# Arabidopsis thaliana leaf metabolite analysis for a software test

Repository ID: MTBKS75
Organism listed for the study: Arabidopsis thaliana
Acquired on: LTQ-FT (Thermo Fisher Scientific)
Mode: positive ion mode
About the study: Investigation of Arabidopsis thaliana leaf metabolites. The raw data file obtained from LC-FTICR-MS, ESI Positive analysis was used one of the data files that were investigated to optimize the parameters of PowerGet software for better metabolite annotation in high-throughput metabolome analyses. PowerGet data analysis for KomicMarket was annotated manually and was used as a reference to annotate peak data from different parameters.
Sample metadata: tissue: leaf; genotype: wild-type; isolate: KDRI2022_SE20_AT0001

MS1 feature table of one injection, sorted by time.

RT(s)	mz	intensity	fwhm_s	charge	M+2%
2475	376.235	2.0e4	10	2	-
2475	378.709	1.8e4	12	-	-
2475	711.397	1.8e4	10	-	-
2477	831.452	4.3e4	12	1	-
2477	378.032	4.1e4	130	-	-
2477	757.372	3.4e4	12	1	-
2477	758.471	3.2e4	12	-	-
2477	763.425	2.5e4	10	-	-
2479	673.469	1.3e4	11	-	-
2481	844.507	3.6e4	13	1	-
2481	830.528	3.5e4	27	1	-
2481	835.522	2.8e4	15	-	-
2481	997.550	2.3e4	17	-	-
2483	997.576	8.9e4	15	1	-
2483	1002.603	6.7e4	11	1	-
2483	812.518	6.7e4	9	1	-
2483	1019.559	6.2e4	15	1	16
2483	1014.577	5.3e4	15	1	20
2483	817.474	3.7e4	11	1	-
2483	949.555	3.2e4	11	-	-
2483	1014.529	2.7e4	17	1	-
2483	1007.558	1.8e4	11	-	-
2483	795.491	1.8e4	9	-	-
2483	1002.577	1.7e4	11	-	-
2483	829.435	1.7e4	9	-	-
2483	540.948	1.6e4	32	-	-
2483	842.487	1.6e4	25	-	-
2483	271.188	1.5e4	72	-	-
2483	849.465	1.4e4	18	-	-
2485	1018.571	3.3e4	11	-	-
2485	1023.552	2.5e4	11	1	-
2485	845.468	2.4e4	14	1	-
2485	840.513	2.0e4	18	1	-
2485	1018.524	1.9e4	11	1	-
2485	888.559	1.7e4	11	1	-
2488	889.474	8.2e4	23	1	29
2488	888.513	7.8e4	14	1	-
2488	705.459	7.8e4	23	1	-
2488	852.512	5.6e4	23	-	-
2488	888.478	4.3e4	14	-	-
2488	893.469	3.9e4	14	1	-
2488	871.506	3.5e4	14	1	-
2488	908.502	2.6e4	11	-	-
2488	379.039	2.5e4	25	-	-
2488	893.433	2.4e4	11	1	-
2488	852.492	1.5e4	19	-	-
2488	705.445	1.3e4	9	-	-
2488	905.488	1.3e4	21	-	-
2490	884.483	8.9e4	23	1	11
2490	627.283	6.3e4	14	1	-
2490	889.438	4.2e4	23	1	19
2490	869.498	1.8e4	25	-	-
2490	627.271	1.4e4	11	-	-
2490	854.529	1.2e4	36	-	-
2490	442.265	1.2e4	14	-	-
2492	828.512	8.3e4	23	1	11
2492	469.354	2.7e4	58	-	-
2492	833.468	2.6e4	23	1	-
2492	470.358	1.4e4	43	-	-
2495	861.463	7.5e4	23	1	-
2495	810.417	4.7e4	54	1	-
2495	790.474	3.5e4	14	1	-
2495	773.449	3.4e4	14	1	-
2495	856.488	3.3e4	14	-	-
2495	377.042	3.2e4	41	1	-
2495	813.423	2.1e4	16	1	-
2495	900.534	2.1e4	25	1	-
2497	835.486	7.3e4	23	1	-
2497	792.491	7.3e4	12	-	-
2497	266.233	4.0e4	52	-	-
2497	797.446	3.5e4	9	-	-
2497	789.444	3.2e4	14	-	-
2497	808.467	3.1e4	12	1	-
2497	776.468	2.8e4	16	-	-
2497	853.516	2.8e4	21	-	-
2497	857.469	2.7e4	23	-	-
2497	839.501	2.1e4	9	-	-
2497	540.613	1.9e4	42	-	-
2497	791.442	1.8e4	12	-	-
2499	982.551	9.7e4	14	1	15
2499	965.526	7.5e4	14	1	15
2499	803.496	6.6e4	32	1	-
2499	982.508	5.7e4	14	1	20
2499	847.484	5.2e4	23	1	-
2499	965.483	4.9e4	14	1	22
2499	987.507	4.3e4	14	1	-
2499	987.463	2.7e4	14	1	-
2499	806.470	2.5e4	12	1	-
2499	442.271	1.7e4	23	-	-
2499	808.439	1.3e4	14	-	-
2499	707.466	1.3e4	12	-	-
2499	847.464	1.2e4	18	-	-
2502	842.529	8.2e4	19	1	17
2502	867.458	5.0e4	23	1	-
2502	236.184	4.5e4	42	-	-
2502	842.511	2.1e4	16	1	-
2502	825.501	1.9e4	9	-	-
2502	442.255	1.4e4	16	-	-
2504	759.430	3.0e4	11	-	-
2506	754.475	4.1e4	11	-	-
2506	793.457	3.3e4	11	1	-
2506	815.479	2.0e4	9	-	-
2506	631.422	1.3e4	16	-	-
2508	810.483	7.8e4	13	1	-
2508	815.439	6.1e4	13	1	-
2508	719.438	2.7e4	16	-	-
2508	824.481	2.7e4	16	1	-
2508	249.206	2.0e4	27	-	-
2508	829.436	1.4e4	13	-	-
2511	839.537	1.0e5	25	1	-
2511	843.488	7.9e4	25	-	-
2511	916.529	7.1e4	13	1	-
2511	1118.726	4.5e4	60	-	-
2511	735.432	3.2e4	13	1	-
2511	717.422	2.3e4	11	-	-
2511	770.453	2.2e4	9	-	-
2511	858.525	2.1e4	27	-	-
2511	838.556	1.5e4	20	-	-
2511	843.471	1.5e4	25	-	-
2511	916.506	1.3e4	20	-	-
2513	843.452	7.5e4	11	1	-
2513	838.480	5.1e4	20	1	16
2513	266.233	4.5e4	7	-	-
2513	821.452	2.2e4	13	-	-
2513	659.416	2.0e4	9	-	-
2513	659.453	1.5e4	16	-	-
2513	843.432	1.4e4	23	-	-
2515	1014.637	6.2e4	16	1	20
2515	518.264	3.1e4	16	-	-
2515	838.445	2.6e4	11	-	-
2515	507.311	1.6e4	11	-	-
2515	709.482	1.4e4	111	-	-
2515	641.430	1.3e4	9	-	-
2517	997.504	9.3e4	14	1	21
2517	979.565	8.9e4	14	1	-
2517	1019.484	8.7e4	14	1	19
2517	835.504	6.1e4	14	1	27
2517	641.442	6.0e4	16	1	-
2517	507.282	5.0e4	14	2	-
2517	507.303	4.4e4	16	2	-
2517	835.472	3.0e4	14	1	-
2517	507.296	3.0e4	14	2	-
2517	655.458	2.7e4	16	-	-
2517	507.270	2.6e4	14	2	-
2517	673.455	1.9e4	16	1	-
2517	817.512	1.6e4	16	-	-
2517	947.539	1.6e4	14	-	-
2517	979.495	1.5e4	11	-	-
2517	498.769	1.3e4	9	-	-
2520	856.544	8.4e4	14	1	-
2520	861.499	7.1e4	9	1	-
2520	856.526	3.2e4	9	-	-
2520	1032.613	2.0e4	11	-	-
2520	979.540	1.9e4	14	-	-
2520	509.781	1.5e4	11	-	-
2522	821.506	9.7e4	22	1	20
2522	817.473	7.5e4	11	-	-
2522	844.493	3.6e4	22	-	-
2522	795.489	3.2e4	13	-	-
2522	902.550	3.0e4	14	-	-
2524	813.442	7.2e4	11	1	-
2524	838.515	5.7e4	22	1	-
2524	266.233	4.4e4	20	-	-
2524	821.489	2.0e4	25	-	-
2524	854.529	1.9e4	24	-	-
2526	808.487	8.4e4	11	1	-
2526	1124.594	1.6e4	36	-	-
2529	791.459	4.5e4	13	-	-
2529	842.530	4.3e4	11	-	-
2529	1123.647	3.5e4	135	1	-
2531	797.469	7.6e4	18	-	-
2531	792.529	6.1e4	33	1	-
2531	396.252	5.4e4	37	2	-
2531	1383.742	3.2e4	9	-	-
2531	396.257	2.3e4	32	-	-
2531	264.165	2.2e4	11	-	-
2531	398.710	1.5e4	26	-	-
2533	396.233	9.4e4	26	2	-
2533	396.242	8.8e4	13	2	-
2533	264.158	2.6e4	17	-	-
2533	398.718	1.8e4	9	-	-
2533	264.168	1.7e4	11	-	-
2535	396.225	7.2e4	28	2	-
2535	396.749	6.0e4	28	-	-
2535	813.423	4.3e4	35	-	-
2535	398.725	3.0e4	13	-	-
2535	792.381	2.5e4	26	-	-
2535	798.378	2.0e4	20	-	-
2535	264.152	1.9e4	19	-	-
2535	938.501	1.7e4	13	-	-
2537	826.527	4.0e4	28	-	-
2537	613.365	3.6e4	17	-	-
2537	258.827	3.0e4	11	-	-
2537	306.699	2.7e4	13	-	-
2539	387.714	8.8e4	24	2	-
2539	258.482	7.9e4	11	-	-
2539	258.485	6.7e4	13	-	-
2539	306.710	4.5e4	17	-	-
2539	306.704	3.7e4	19	-	-
2542	258.489	8.0e4	13	-	-
